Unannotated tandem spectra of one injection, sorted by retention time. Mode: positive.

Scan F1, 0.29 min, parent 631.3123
(155.0701,34.1%) (173.0808,37.4%) (217.1067,64.1%) (345.1548,12.9%) (389.1820,24.9%)
(433.2076,53.5%) (477.2321,16.4%) (605.2808,19.6%) (622.7976,11.9%) (631.3092,100.0%)

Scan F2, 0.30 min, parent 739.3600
(155.0700,21.0%) (173.0805,19.9%) (217.1069,38.3%) (389.1800,21.0%) (433.2068,42.9%)
(561.2510,9.5%) (605.2820,11.9%) (649.3010,29.4%) (693.3323,14.2%) (739.3595,100.0%)

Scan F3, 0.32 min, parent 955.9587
(155.0700,13.3%) (217.1059,19.0%) (389.1821,14.1%) (433.2052,35.8%) (605.2808,9.0%)
(649.3062,22.1%) (650.3049,9.1%) (865.4048,15.2%) (866.4128,9.7%) (955.9621,100.0%)

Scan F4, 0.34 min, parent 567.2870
(155.0702,33.2%) (173.0807,29.3%) (217.1069,55.0%) (261.1316,11.7%) (389.1822,20.1%)
(433.2073,46.8%) (477.2321,17.0%) (549.7705,17.2%) (558.7753,15.5%) (567.2870,100.0%)

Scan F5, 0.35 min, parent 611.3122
(155.0695,19.3%) (173.0810,13.0%) (217.1059,29.1%) (261.1331,9.6%) (389.1830,9.9%)
(433.2063,35.7%) (477.2328,12.0%) (602.7973,11.7%) (603.3011,4.3%) (611.3121,100.0%)

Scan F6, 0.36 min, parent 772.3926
(155.0706,5.1%) (217.1065,9.5%) (261.1344,5.0%) (433.2069,37.1%) (477.2366,7.3%)
(605.2795,4.2%) (649.3070,40.3%) (693.3356,10.1%) (755.3606,21.6%) (772.3965,100.0%)

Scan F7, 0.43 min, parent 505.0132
(151.1229,1.7%) (172.9781,0.7%) (187.0994,12.1%) (267.0670,0.7%) (285.0778,2.4%)
(395.0445,16.3%) (505.0143,100.0%)

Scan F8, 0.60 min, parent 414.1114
(88.0774,3.9%) (88.1130,100.0%) (98.9831,10.8%) (208.9531,9.0%) (210.9506,6.9%)
(318.9146,3.2%) (318.9291,4.6%) (320.9210,24.8%) (396.9308,42.3%) (414.1154,36.3%)

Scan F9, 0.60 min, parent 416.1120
(88.1131,100.0%) (98.9867,9.2%) (119.0856,55.6%) (120.0891,32.2%) (208.9589,6.7%)
(210.9520,9.2%) (320.9199,9.9%) (322.9131,25.1%) (398.9213,34.3%) (416.1111,44.6%)

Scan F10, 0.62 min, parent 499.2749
(59.0633,8.6%) (102.1246,4.9%) (113.1067,10.3%) (244.2281,5.0%) (326.9282,2.9%)
(373.9721,28.0%) (437.2731,13.4%) (438.8814,100.0%) (457.8669,5.2%) (482.2558,14.1%)

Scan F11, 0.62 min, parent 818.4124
(119.0857,15.8%) (121.0608,3.0%) (281.1432,6.9%) (387.1792,31.4%) (397.2026,4.4%)
(401.2162,5.3%) (404.2046,16.1%) (415.2127,100.0%) (432.2370,44.5%) (818.4141,33.6%)

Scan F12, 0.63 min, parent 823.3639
(393.1813,1.1%) (409.1617,26.9%) (435.8438,1.0%) (437.1926,100.0%) (823.3655,33.9%)

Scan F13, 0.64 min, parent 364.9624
(80.9737,7.1%) (98.9845,100.0%) (100.9842,1.6%) (208.9575,26.7%) (210.9489,95.7%)
(212.9475,24.9%) (212.9551,6.9%) (286.9636,46.1%) (288.9590,68.0%)

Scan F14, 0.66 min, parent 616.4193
(117.0890,4.6%) (175.1311,9.4%) (202.2165,100.0%) (233.1768,6.3%) (349.2681,3.6%)
(599.0458,4.7%) (599.0754,4.0%) (599.4327,14.4%) (599.4559,9.3%) (616.4102,31.3%)

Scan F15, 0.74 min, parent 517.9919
(88.0775,11.6%) (88.1130,100.0%) (456.8627,2.5%) (457.8742,11.8%) (517.9955,34.4%)

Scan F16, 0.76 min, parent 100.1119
(53.0417,3.0%) (55.0576,100.0%) (83.0876,74.8%) (100.1145,79.8%)

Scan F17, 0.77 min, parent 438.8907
(98.9844,5.2%) (212.9440,6.0%) (214.9605,7.9%) (216.9573,6.7%) (324.9172,11.6%)
(326.9119,10.3%) (326.9297,5.0%) (328.9243,9.1%) (400.9162,4.9%) (438.8907,100.0%)

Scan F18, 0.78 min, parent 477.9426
(88.1114,2.1%) (198.9497,2.6%) (214.9598,5.0%) (216.9608,4.3%) (324.9315,7.6%)
(326.9247,12.9%) (400.9135,2.5%) (436.8955,100.0%) (454.8959,2.3%) (477.9394,23.4%)

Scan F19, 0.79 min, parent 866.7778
(214.9625,2.6%) (324.9249,7.3%) (326.9291,9.4%) (400.9429,2.7%) (434.8989,42.3%)
(436.8942,100.0%) (437.8885,2.2%) (438.8926,42.9%) (452.9128,3.0%) (866.7667,94.2%)

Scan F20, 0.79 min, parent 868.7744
(324.9321,5.2%) (326.9262,7.2%) (328.9170,3.6%) (434.8982,15.4%) (436.8926,72.9%)
(437.1855,2.3%) (437.8912,2.2%) (438.8933,64.6%) (440.8933,14.1%) (868.7653,100.0%)

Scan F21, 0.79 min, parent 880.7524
(430.8794,3.6%) (431.8916,4.8%) (432.8878,8.9%) (433.8876,4.9%) (434.8820,3.6%)
(447.9099,5.6%) (448.9219,3.4%) (450.8716,90.4%) (452.8677,100.0%) (880.7559,31.5%)

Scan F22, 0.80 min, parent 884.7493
(433.8824,1.3%) (435.8856,1.2%) (436.8755,2.0%) (450.8700,22.2%) (452.8686,100.0%)
(453.8723,1.5%) (454.8653,96.2%) (455.8794,1.4%) (456.8640,21.8%) (884.7487,33.3%)

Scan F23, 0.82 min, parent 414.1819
(88.1129,100.0%) (98.9870,14.0%) (102.1292,4.5%) (136.9974,4.3%) (208.9506,7.6%)
(210.9477,6.8%) (320.9203,22.2%) (320.9353,7.3%) (396.9253,42.5%) (414.1790,45.2%)

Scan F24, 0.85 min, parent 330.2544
(91.0544,29.3%) (98.9853,2.6%) (100.0768,8.1%) (149.0229,47.5%) (205.0854,17.4%)
(239.0688,2.1%) (254.2471,33.2%) (272.2550,3.4%) (313.1430,39.4%) (330.2557,100.0%)

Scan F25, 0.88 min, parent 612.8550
(88.1141,5.6%) (89.1174,7.8%) (180.9819,7.0%) (230.2487,12.5%) (454.8691,100.0%)
(524.8279,10.3%) (552.8180,5.3%) (552.8943,14.0%) (568.8516,16.0%) (612.8560,87.1%)

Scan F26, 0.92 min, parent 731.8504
(172.9754,13.1%) (174.9731,3.7%) (282.9459,6.5%) (284.9425,7.8%) (286.9396,1.4%)
(392.9151,3.5%) (394.9094,11.4%) (396.9078,6.1%) (714.8237,100.0%) (731.8463,20.8%)

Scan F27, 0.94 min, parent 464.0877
(88.0762,4.5%) (88.1131,100.0%) (297.8650,5.5%) (447.1109,1.7%) (464.0848,38.0%)

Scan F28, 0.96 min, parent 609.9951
(88.0785,12.8%) (88.1127,98.9%) (90.1252,1.2%) (230.2472,3.2%) (549.8222,2.3%)
(609.9927,100.0%)

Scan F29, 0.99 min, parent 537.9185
(93.0107,4.3%) (98.9854,4.4%) (110.9774,1.3%) (167.0020,1.9%) (202.9779,3.4%)
(208.9520,13.7%) (318.9215,29.7%) (410.9207,2.0%) (520.8920,100.0%) (537.9246,7.1%)

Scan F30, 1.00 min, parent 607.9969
(88.0761,16.6%) (88.1134,100.0%) (607.9883,46.1%)

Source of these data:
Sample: run type: standard; material: lipid standards
Project: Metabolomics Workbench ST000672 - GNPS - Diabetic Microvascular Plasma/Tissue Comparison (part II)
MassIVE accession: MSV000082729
